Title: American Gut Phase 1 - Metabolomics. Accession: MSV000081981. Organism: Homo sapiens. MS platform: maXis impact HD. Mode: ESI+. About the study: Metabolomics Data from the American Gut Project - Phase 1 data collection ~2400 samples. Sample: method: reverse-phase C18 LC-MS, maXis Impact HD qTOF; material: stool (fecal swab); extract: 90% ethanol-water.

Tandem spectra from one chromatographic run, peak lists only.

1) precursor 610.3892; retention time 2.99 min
# vs (over 60%)
608.385
# s (25 to 60%)
89.060 133.085 591.358
# m (5 to 25%)
177.111 592.360
# w (up to 5%)
87.044 134.089 221.138 610.387

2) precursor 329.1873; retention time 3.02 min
# vs (over 60%)
89.060
# s (25 to 60%)
133.086 144.078 166.090
# m (5 to 25%)
90.063 122.062 177.109 178.115 188.104 188.127 210.114 222.141 254.140 284.175 307.126
# w (up to 5%)
143.038 221.134 325.193

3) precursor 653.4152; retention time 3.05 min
# vs (over 60%)
635.384 653.415
# s (25 to 60%)
89.059 133.085 636.388
# m (5 to 25%)
177.111 221.137 637.387
# w (up to 5%)
87.044 131.069 134.087 175.095 265.165 397.246

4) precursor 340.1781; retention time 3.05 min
# vs (over 60%)
340.177
# m (5 to 25%)
338.175
# w (up to 5%)
85.064 89.058 133.099 144.075 167.092 177.114 186.126 207.053 242.105 251.084 277.103 316.160 317.150 337.671 338.218 338.664

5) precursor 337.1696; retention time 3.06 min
# vs (over 60%)
337.170
# m (5 to 25%)
89.060 133.086 144.077 166.092 188.102 251.077 277.095 315.150 315.660 329.188
# w (up to 5%)
173.082 174.071 210.115 218.096 221.138 227.109 232.131

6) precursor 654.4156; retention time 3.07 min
# vs (over 60%)
652.411
# s (25 to 60%)
89.059 133.085 635.384
# m (5 to 25%)
177.111 636.389 654.415
# w (up to 5%)
87.041 90.065 134.090 175.095 442.277

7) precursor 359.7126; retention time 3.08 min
# vs (over 60%)
89.061 133.085 144.078 166.090 210.116
# s (25 to 60%)
177.108 188.104 251.079 351.202
# m (5 to 25%)
87.043 90.063 161.065 232.128 240.106 254.144 277.105 337.167 351.710

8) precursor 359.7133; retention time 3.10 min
# vs (over 60%)
89.059 133.085 144.077
# s (25 to 60%)
166.088 177.112 188.102 210.118 351.198
# m (5 to 25%)
131.067 175.097 207.052 221.138 232.134 240.112 254.148 277.093 337.172 351.699

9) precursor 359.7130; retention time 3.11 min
# vs (over 60%)
89.059 133.085
# s (25 to 60%)
144.076 166.090 177.112 188.102 351.201
# m (5 to 25%)
145.083 210.116 221.135 232.129 233.070 240.114 251.078 254.141 337.172 340.709 351.698

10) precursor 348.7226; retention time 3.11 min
# vs (over 60%)
89.060 133.085 177.112
# m (5 to 25%)
87.042 102.069 124.082 134.087 144.079 146.092 155.100 166.086 178.113 188.103 199.128 219.120 221.139 340.205 347.184

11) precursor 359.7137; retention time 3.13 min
# vs (over 60%)
89.060
# s (25 to 60%)
90.064 133.085 144.075 166.090 177.110 188.104 210.114 337.176 351.202
# m (5 to 25%)
131.072 151.063 197.115 207.055 232.134 261.134 315.161 351.698

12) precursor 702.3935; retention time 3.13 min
# vs (over 60%)
702.397
# w (up to 5%)
133.086 163.114 243.129 267.102 544.194 583.216 698.437 699.350

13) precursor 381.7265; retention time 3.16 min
# vs (over 60%)
89.059 133.085 166.089
# s (25 to 60%)
144.076 177.112 188.102 210.115 373.215
# m (5 to 25%)
155.098 207.053 218.101 221.140 232.129 251.078 254.145 359.175 362.222 373.717

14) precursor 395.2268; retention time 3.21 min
# vs (over 60%)
89.060 133.085
# s (25 to 60%)
144.077 166.089 177.112 188.103
# m (5 to 25%)
80.055 90.063 102.067 124.080 134.088 155.099 199.125 210.115 221.136 232.131 384.239 384.741

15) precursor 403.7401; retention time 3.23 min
# vs (over 60%)
89.060 133.085 395.227
# s (25 to 60%)
144.077 166.089 188.105 210.118
# m (5 to 25%)
103.037 177.109 199.127 217.105 221.137 232.126 254.144 381.197 384.246 384.741 395.729

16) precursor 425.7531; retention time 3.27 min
# vs (over 60%)
89.060 133.085 166.090 417.240
# s (25 to 60%)
144.077 177.113 188.102 210.116 232.129 254.145 417.744
# m (5 to 25%)
199.127 221.136 243.151 276.158 406.247 406.750 418.237

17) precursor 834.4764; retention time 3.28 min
# vs (over 60%)
834.474
# m (5 to 25%)
830.520 831.524
# w (up to 5%)
89.059 197.055 295.005 329.047 511.726 578.794 579.221 725.689 741.395 817.119 831.017 831.394 831.475 832.450 832.891

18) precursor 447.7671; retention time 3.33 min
# vs (over 60%)
89.060 133.086 439.253
# s (25 to 60%)
166.090 177.111 188.102 210.117 221.141 439.758
# m (5 to 25%)
103.037 131.070 144.079 199.124 232.125 243.151 254.141 265.164 428.767

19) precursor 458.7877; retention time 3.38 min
# vs (over 60%)
89.060 133.085
# s (25 to 60%)
177.111
# m (5 to 25%)
80.055 87.045 102.066 124.081 131.070 134.089 144.077 155.098 166.087 188.103 199.127 221.136 232.129 243.149 265.163

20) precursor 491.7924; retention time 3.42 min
# vs (over 60%)
89.059 133.085
# s (25 to 60%)
166.089 177.112 221.138 483.278
# m (5 to 25%)
124.080 144.077 155.097 188.101 199.124 210.114 232.130 243.150 254.142 472.288 480.798 483.780

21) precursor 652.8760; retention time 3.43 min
# vs (over 60%)
133.084
# s (25 to 60%)
89.058 177.110 644.362 652.874
# m (5 to 25%)
111.044 117.091 155.069 168.093 189.041 221.138 419.233 459.283 481.273 596.342 611.360 644.866 645.368

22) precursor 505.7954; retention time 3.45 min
# vs (over 60%)
89.059 133.085
# s (25 to 60%)
144.077 166.089 177.112 188.103
# m (5 to 25%)
102.068 117.091 131.067 134.090 155.097 199.126 210.117 221.138 232.129 243.150 254.142 265.164

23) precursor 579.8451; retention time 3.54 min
# vs (over 60%)
89.059 133.086 571.335 579.846
# s (25 to 60%)
177.111 568.854 571.833
# m (5 to 25%)
144.075 166.089 188.102 210.116 221.138 232.129 254.140 276.155 569.354 572.336 577.368

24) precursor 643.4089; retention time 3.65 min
# vs (over 60%)
89.060 133.086 643.409
# s (25 to 60%)
177.112 634.897 635.398 637.371
# m (5 to 25%)
87.042 144.078 166.087 178.115 188.107 210.114 221.136 276.157 635.894 637.874 638.377

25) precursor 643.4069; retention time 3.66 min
# vs (over 60%)
89.060 133.084 643.409
# s (25 to 60%)
177.113 634.889 635.395 637.374 641.335
# m (5 to 25%)
80.053 87.045 124.082 221.138 243.151 265.167 320.179 626.384 635.902 637.884

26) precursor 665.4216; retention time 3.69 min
# vs (over 60%)
89.060 133.086 177.113 656.911 665.417
# s (25 to 60%)
221.136 659.380
# m (5 to 25%)
146.092 166.089 210.109 243.146 276.153 283.144 309.185 353.214 657.388 657.943 659.886

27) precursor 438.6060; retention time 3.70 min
# vs (over 60%)
89.058 133.085 177.112
# s (25 to 60%)
124.078 155.100 166.089 221.140 243.151
# m (5 to 25%)
102.068 146.091 164.110 188.099 199.124 210.115 215.124 262.123 279.821 327.205

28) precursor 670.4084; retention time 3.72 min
# vs (over 60%)
89.060 133.085
# s (25 to 60%)
177.111
# m (5 to 25%)
124.081 131.069 155.101 199.128 221.136 230.145 243.153 283.175 339.212 571.329 661.443 662.358 667.377 667.892 668.409

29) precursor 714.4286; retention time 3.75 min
# vs (over 60%)
133.084 177.111 712.427
# s (25 to 60%)
87.041 89.060 221.136 265.164 287.179 703.393 711.919
# m (5 to 25%)
124.084 155.099 175.102 199.121 243.148 538.277 704.399 712.927

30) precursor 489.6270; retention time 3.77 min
# vs (over 60%)
89.060 133.085
# s (25 to 60%)
124.079 177.110 221.139
# m (5 to 25%)
80.053 87.042 102.067 111.070 144.078 146.095 155.099 166.088 168.108 188.101 232.131 239.146 265.161

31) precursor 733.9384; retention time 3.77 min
# vs (over 60%)
133.085 731.454 733.933
# s (25 to 60%)
89.062 177.113 731.962
# m (5 to 25%)
131.074 221.134 265.162 283.143 309.188 481.268 529.325 551.316 722.952 725.410 726.416 732.388

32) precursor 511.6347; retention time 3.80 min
# vs (over 60%)
89.059 133.085
# s (25 to 60%)
177.111 215.126 221.137
# m (5 to 25%)
80.055 102.066 124.081 134.088 155.099 166.091 178.114 188.104 199.126 210.115 243.151 303.185 479.275

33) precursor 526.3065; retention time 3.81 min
# vs (over 60%)
89.059 133.084
# s (25 to 60%)
166.088 177.112 188.102 210.116 221.136
# m (5 to 25%)
80.053 102.069 124.081 144.075 155.098 215.127 232.127 283.182 298.672 327.196 520.626

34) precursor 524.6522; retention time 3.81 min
# vs (over 60%)
89.058 133.085
# s (25 to 60%)
177.113 221.137
# m (5 to 25%)
102.068 124.079 131.072 144.077 146.095 166.088 188.101 199.128 210.114 215.126 232.130 254.141 265.161 287.175

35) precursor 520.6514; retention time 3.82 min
# vs (over 60%)
89.059 133.085 177.112
# s (25 to 60%)
155.098
# m (5 to 25%)
80.056 102.067 117.092 124.081 144.075 146.093 164.104 166.088 168.106 190.121 199.125 221.136 232.130 243.151

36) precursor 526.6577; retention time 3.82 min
# vs (over 60%)
89.059 133.086
# s (25 to 60%)
144.075 155.098 166.090 177.111
# m (5 to 25%)
80.054 102.069 124.081 134.087 146.094 188.102 199.126 210.115 215.124 221.138 243.151 265.160

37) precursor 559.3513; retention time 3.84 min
# vs (over 60%)
215.126
# m (5 to 25%)
89.060 125.095 133.084 216.129 259.150 303.178 523.308 524.315 541.321 557.308 557.647 559.347
# w (up to 5%)
177.109 260.161 391.240 542.330 550.654

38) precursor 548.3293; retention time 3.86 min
# vs (over 60%)
89.059 133.085 177.110
# s (25 to 60%)
102.067 155.100 199.121 221.137
# m (5 to 25%)
80.056 87.045 124.081 134.085 146.093 159.098 164.107 175.095 243.148 254.142 265.166

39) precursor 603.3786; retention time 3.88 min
# vs (over 60%)
215.127
# s (25 to 60%)
603.372
# m (5 to 25%)
89.058 133.085 197.116 216.131 259.152 303.181 304.183 567.332 568.339 585.344 586.356
# w (up to 5%)
125.096 177.110 180.101 347.212 391.228

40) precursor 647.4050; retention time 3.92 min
# vs (over 60%)
215.127
# m (5 to 25%)
89.060 133.085 216.129 241.140 259.153 303.178 611.365 629.375 630.373 647.405
# w (up to 5%)
135.079 177.112 197.116 391.236

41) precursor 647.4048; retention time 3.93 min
# vs (over 60%)
215.127
# s (25 to 60%)
647.406
# m (5 to 25%)
89.059 133.085 177.107 216.133 259.154 260.157 303.181 611.359 629.372 644.007
# w (up to 5%)
151.113 197.112 217.131 241.144 347.201 479.293

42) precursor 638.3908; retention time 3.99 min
# vs (over 60%)
89.059 133.085
# s (25 to 60%)
102.067 177.109 265.158
# m (5 to 25%)
87.046 134.087 146.092 161.120 166.088 175.089 207.049 219.130 221.138 222.146 261.128 594.327 607.276

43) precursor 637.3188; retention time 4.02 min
# vs (over 60%)
637.312
# m (5 to 25%)
124.079 133.089 166.093 177.113 198.072 228.137 349.180 378.221 379.221 445.180 468.250 491.266 493.234 550.241 594.342 606.264 635.356

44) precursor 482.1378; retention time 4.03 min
# vs (over 60%)
482.135
# s (25 to 60%)
214.047
# m (5 to 25%)
89.061 145.096 199.128 213.064 215.055 229.143 319.142 322.088 360.088 378.058 396.038 396.061 398.053 402.036 464.137 466.145

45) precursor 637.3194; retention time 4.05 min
# vs (over 60%)
637.316
# m (5 to 25%)
117.069 303.177 305.180 311.095 331.178 410.951 448.268 468.252 493.223 550.249 562.292 593.332 606.275 607.286 608.273 635.325 635.361

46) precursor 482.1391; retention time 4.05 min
# vs (over 60%)
482.138
# m (5 to 25%)
87.043 102.065 199.131 215.058 221.132 229.139 318.132 319.134 342.082 360.043 360.079 396.071 440.173 446.169 464.116 466.117 480.195

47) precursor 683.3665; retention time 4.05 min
# vs (over 60%)
266.104 303.170 391.186
# s (25 to 60%)
194.117 204.100 220.094 222.106 267.105 392.184 683.365
# m (5 to 25%)
133.088 168.099 205.091 243.150 248.093 293.181 329.187 632.363

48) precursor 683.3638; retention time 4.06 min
# vs (over 60%)
204.104 266.099 303.170 391.187
# s (25 to 60%)
194.117 220.096 267.102 329.185 683.370
# m (5 to 25%)
177.109 195.118 291.172 293.185 294.192 319.198 391.142 392.194 595.353

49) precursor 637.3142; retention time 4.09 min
# vs (over 60%)
637.318
# m (5 to 25%)
133.086 200.035 202.018 254.137 301.155 345.186 349.171 493.225 508.278 545.258 550.258 588.046 594.335 606.293 607.266 634.024 635.361

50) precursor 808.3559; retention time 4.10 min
# vs (over 60%)
606.277 808.358
# s (25 to 60%)
607.283 806.501
# m (5 to 25%)
181.110 214.117 285.066 361.193 391.157 441.993 448.265 491.266 505.245 545.257 591.349 607.217 622.275 623.249

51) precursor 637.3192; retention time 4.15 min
# vs (over 60%)
635.357 637.314
# m (5 to 25%)
98.004 131.084 177.114 199.130 252.174 284.189 331.163 331.204 332.145 449.265 468.246 491.267 493.228 551.221 606.276 607.285

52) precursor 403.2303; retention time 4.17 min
# vs (over 60%)
403.228
# m (5 to 25%)
98.004 114.984 116.014 149.020 175.027 181.130 193.049 361.198 385.102
# w (up to 5%)
84.082 127.052 239.115 247.929 322.056 351.107 378.008 387.251

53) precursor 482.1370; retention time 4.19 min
# vs (over 60%)
482.137
# m (5 to 25%)
214.050 360.041 396.065 464.124
# w (up to 5%)
89.057 133.083 146.067 160.996 184.035 202.049 215.055 357.980 397.067 398.057 408.159 417.714 480.112

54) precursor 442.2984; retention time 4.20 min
# vs (over 60%)
143.106
# m (5 to 25%)
133.085 144.110 218.042 425.277 442.302
# w (up to 5%)
89.060 177.109 205.144 318.836 367.137 440.707

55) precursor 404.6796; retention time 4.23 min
# vs (over 60%)
98.005
# m (5 to 25%)
91.059 121.099 126.090 127.051 157.098 159.144 168.100 180.098 195.138 203.085 214.123 215.186 303.334 320.158 371.262 378.995 382.112

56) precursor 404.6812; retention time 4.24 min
# vs (over 60%)
98.004
# s (25 to 60%)
304.145
# m (5 to 25%)
100.077 165.127 168.100 195.026 197.091 214.113 229.098 253.139 260.106 294.189 303.125 313.219 323.186 362.207 382.019 400.091

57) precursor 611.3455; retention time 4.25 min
# vs (over 60%)
168.101 293.185
# s (25 to 60%)
150.090 611.349
# m (5 to 25%)
89.061 180.098 190.127 231.120 243.165 275.175 277.155 294.195 301.154 319.926 551.269 609.265 609.344
# w (up to 5%)
359.714

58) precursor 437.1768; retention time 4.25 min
# vs (over 60%)
437.181
# s (25 to 60%)
235.135
# m (5 to 25%)
115.113 116.060 116.990 123.115 133.097 175.103 175.127 276.159 301.126 317.133 360.183 377.162 400.303 410.705 434.671 435.237

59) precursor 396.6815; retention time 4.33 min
# vs (over 60%)
98.005 187.092
# s (25 to 60%)
91.055 116.015 304.147
# m (5 to 25%)
127.051 156.048 169.205 192.098 214.117 260.108 334.165 345.172 379.278 388.139 393.156 394.028 394.235

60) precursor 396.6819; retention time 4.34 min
# vs (over 60%)
98.005
# m (5 to 25%)
87.046 127.048 138.034 143.083 156.045 157.100 187.087 189.098 303.117 304.146 316.164 352.077 361.193 378.215 393.169 395.171
# w (up to 5%)
89.051
